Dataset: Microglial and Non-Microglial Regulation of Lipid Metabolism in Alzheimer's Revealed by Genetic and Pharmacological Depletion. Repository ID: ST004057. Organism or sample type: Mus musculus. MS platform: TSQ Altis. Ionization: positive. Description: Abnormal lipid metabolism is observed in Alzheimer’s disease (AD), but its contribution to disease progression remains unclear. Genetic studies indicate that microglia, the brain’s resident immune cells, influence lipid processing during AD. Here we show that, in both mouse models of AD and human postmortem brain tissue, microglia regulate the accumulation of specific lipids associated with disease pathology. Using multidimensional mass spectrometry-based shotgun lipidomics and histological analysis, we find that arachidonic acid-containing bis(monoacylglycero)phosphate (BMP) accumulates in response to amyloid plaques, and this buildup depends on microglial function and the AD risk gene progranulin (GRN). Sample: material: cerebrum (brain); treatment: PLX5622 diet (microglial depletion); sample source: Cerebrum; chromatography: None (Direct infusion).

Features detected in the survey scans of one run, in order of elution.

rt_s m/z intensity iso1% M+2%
5 677.6 4.5e5 - -
8 746.8 1.3e6 - -
10 902.8 3.4e5 - -
11 744.7 4.6e5 - -
11 629.0 3.7e5 - -
12 689.0 4.4e5 - -
15 892.6 3.8e5 - -
16 748.9 5.1e5 - -
16 645.2 4.2e5 - -
16 921.6 3.7e5 - -
17 824.3 5.5e5 - -
18 825.0 4.0e5 - -
19 888.5 3.8e5 - -
20 822.9 5.2e5 - -
20 876.6 4.0e5 - -
23 946.7 4.1e5 - -
23 899.3 3.8e5 - -
26 933.4 4.0e5 - -
27 916.8 3.6e5 84 -
27 867.8 3.5e5 - -
28 935.5 3.6e5 - -
29 572.4 4.6e5 - -
30 858.2 3.6e5 - -
31 661.5 6.4e5 - -
31 645.2 3.4e5 - -
33 898.6 5.0e5 - -
33 894.4 3.6e5 - -
33 970.9 3.4e5 - -
34 851.6 4.2e5 - -
35 886.6 4.8e5 - -
35 888.8 4.0e5 - -
36 882.5 5.4e5 - -
36 827.0 3.6e5 - -
38 906.7 3.7e5 - -
38 566.1 3.4e5 - -
39 570.5 3.6e5 - -
39 943.9 3.5e5 - -
40 913.8 8.7e5 - -
40 950.3 3.4e5 - -
41 603.4 4.0e5 - -
